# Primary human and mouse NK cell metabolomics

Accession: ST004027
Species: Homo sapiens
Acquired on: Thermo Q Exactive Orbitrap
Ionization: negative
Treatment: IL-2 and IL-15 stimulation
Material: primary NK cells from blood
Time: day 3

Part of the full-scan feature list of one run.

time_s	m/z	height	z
626	242.904	5.0e4	-
626	120.936	3.3e4	-
626	296.920	3.2e4	-
626	183.966	3.1e4	-
626	633.123	2.7e4	-
626	114.934	1.3e4	-
626	114.950	1.1e4	-
626	294.178	9.3e3	-
626	205.158	8.9e3	-
630	96.961	1.4e5	-
630	260.872	6.5e4	-
630	134.914	4.6e4	-
630	241.216	1.4e4	-
630	143.914	1.3e4	-
630	213.184	1.2e4	-
630	185.963	1.1e4	-
630	580.254	9.4e3	-
630	156.011	8.8e3	-
633	158.933	1.6e5	-
633	224.905	6.7e4	-
633	176.931	5.6e4	-
633	164.982	3.8e4	-
633	286.002	3.7e4	-
633	192.908	3.3e4	-
633	300.891	2.6e4	-
633	260.882	2.3e4	-
633	163.986	2.0e4	-
633	236.104	9.3e3	-
639	310.965	6.9e4	-
639	332.947	5.2e4	-
639	275.016	4.1e4	-
639	332.958	3.7e4	-
639	136.941	2.9e4	-
639	190.987	2.5e4	-
639	206.944	2.4e4	-
639	235.985	1.3e4	-
643	141.003	2.1e5	1
643	130.997	2.0e5	-
643	144.997	1.9e5	1
643	154.997	1.4e5	-
643	426.982	1.4e5	1
643	127.988	1.3e5	-
643	125.008	1.1e5	-
643	246.976	1.1e5	-
643	427.008	8.9e4	-
643	420.990	8.6e4	-
643	251.960	8.2e4	-
643	228.965	7.5e4	-
643	502.991	7.3e4	-
643	252.968	7.1e4	-
643	448.964	6.7e4	1
643	338.998	6.4e4	-
643	246.938	6.2e4	-
643	187.008	6.1e4	-
643	463.983	5.7e4	-
643	107.925	5.6e4	-
643	151.982	5.2e4	-
643	442.973	5.1e4	-
643	184.953	4.9e4	-
643	476.941	4.4e4	-
643	442.959	4.4e4	-
643	106.927	4.3e4	-
643	439.962	4.3e4	-
643	196.992	4.3e4	-
643	175.951	4.2e4	-
643	338.002	3.8e4	-
643	261.980	3.8e4	-
643	90.932	3.5e4	-
643	362.049	3.2e4	-
643	143.018	3.2e4	-
643	167.990	3.1e4	-
643	416.975	3.1e4	-
643	135.987	3.0e4	-
643	261.021	3.0e4	-
643	160.937	2.9e4	-
643	448.990	2.8e4	-
643	508.999	2.5e4	-
643	250.985	2.5e4	-
643	228.974	2.3e4	-
643	103.038	2.3e4	-
643	186.112	2.2e4	-
643	125.898	1.7e4	-
643	167.052	1.6e4	-
643	208.990	1.6e4	-
643	120.975	1.5e4	-
643	99.007	1.4e4	-
643	97.028	1.3e4	-
643	375.246	1.2e4	-
643	138.054	1.2e4	-
643	94.028	1.2e4	-
646	191.025	2.1e5	-
646	191.032	8.8e4	-
646	448.978	7.9e4	-
646	111.018	7.2e4	-
646	111.011	6.9e4	-
646	450.946	6.2e4	-
646	402.992	5.7e4	-
646	268.958	5.2e4	-
646	191.035	4.9e4	-
646	111.010	4.8e4	-
646	191.047	4.7e4	-
646	392.901	4.5e4	-
646	190.992	4.1e4	-
646	206.953	3.7e4	-
646	191.037	3.7e4	-
646	424.075	3.6e4	-
646	424.087	3.3e4	-
646	232.987	3.3e4	-
646	463.997	3.1e4	-
646	150.999	2.8e4	-
646	116.948	2.7e4	-
646	141.974	2.7e4	-
646	230.985	2.6e4	-
646	268.945	2.3e4	-
646	266.975	2.3e4	-
646	470.945	2.2e4	-
646	89.041	2.0e4	-
646	142.964	1.6e4	-
646	292.973	1.5e4	-
646	286.930	1.5e4	-
646	111.043	1.0e4	-
646	301.973	1.0e4	-
646	76.990	1.0e4	-
649	234.982	1.6e5	-
649	310.976	4.0e4	-
649	318.951	4.0e4	-
649	394.950	3.0e4	-
649	444.949	2.8e4	-
649	274.962	2.8e4	-
649	526.908	2.6e4	-
649	470.960	2.5e4	-
649	288.351	2.4e4	-
649	292.960	2.1e4	-
649	286.956	2.1e4	-
649	248.983	2.0e4	-
649	250.956	1.8e4	-
649	270.978	1.7e4	-
649	148.981	1.7e4	-
649	326.942	1.5e4	-
649	83.012	1.0e4	-
649	348.923	9.2e3	-
649	117.054	8.3e3	-
652	78.957	1.2e5	-
652	354.928	3.0e4	-
652	131.081	2.9e4	-
652	260.909	1.7e4	-
652	407.001	1.6e4	-
652	242.960	1.6e4	-
652	316.973	1.5e4	-
652	302.926	1.3e4	-
652	308.938	9.3e3	-
656	198.953	1.2e5	-
656	197.956	3.5e4	-
656	160.968	1.5e4	-
656	339.139	1.3e4	-
656	446.056	1.3e4	-
656	175.023	1.2e4	-
656	358.944	1.2e4	-
659	300.901	1.4e4	-
659	260.916	8.7e3	-
659	316.910	7.9e3	-
662	360.867	9.5e3	-
662	186.964	7.8e3	-
665	338.987	1.4e5	1
665	481.974	6.6e4	-
665	251.468	3.4e4	-
665	320.894	3.0e4	-
665	105.934	1.0e4	-
665	322.883	9.0e3	-
665	220.898	7.9e3	-
665	141.054	7.5e3	-
665	194.081	7.2e3	-
669	503.943	4.1e4	-
669	360.969	2.6e4	-
669	166.060	1.0e4	-
669	110.034	1.0e4	-
669	282.910	8.7e3	-
669	116.932	7.7e3	-
669	377.140	7.5e3	-
672	154.997	1.8e5	-
672	117.018	1.5e5	-
672	274.975	2.8e4	-
672	286.012	1.8e4	-
672	152.925	1.6e4	-
672	167.943	8.7e3	-
672	198.916	7.4e3	-
672	178.966	6.8e3	-
672	220.917	6.6e3	-
672	177.090	6.5e3	-
676	340.946	1.4e4	-
676	319.897	1.1e4	-
676	166.956	8.6e3	-
676	297.916	8.1e3	-
676	259.931	7.0e3	-
680	258.920	7.4e4	-
680	220.935	6.5e4	-
680	228.930	6.5e4	-
680	215.045	2.5e4	-
680	260.927	2.2e4	-
680	178.902	1.9e4	-
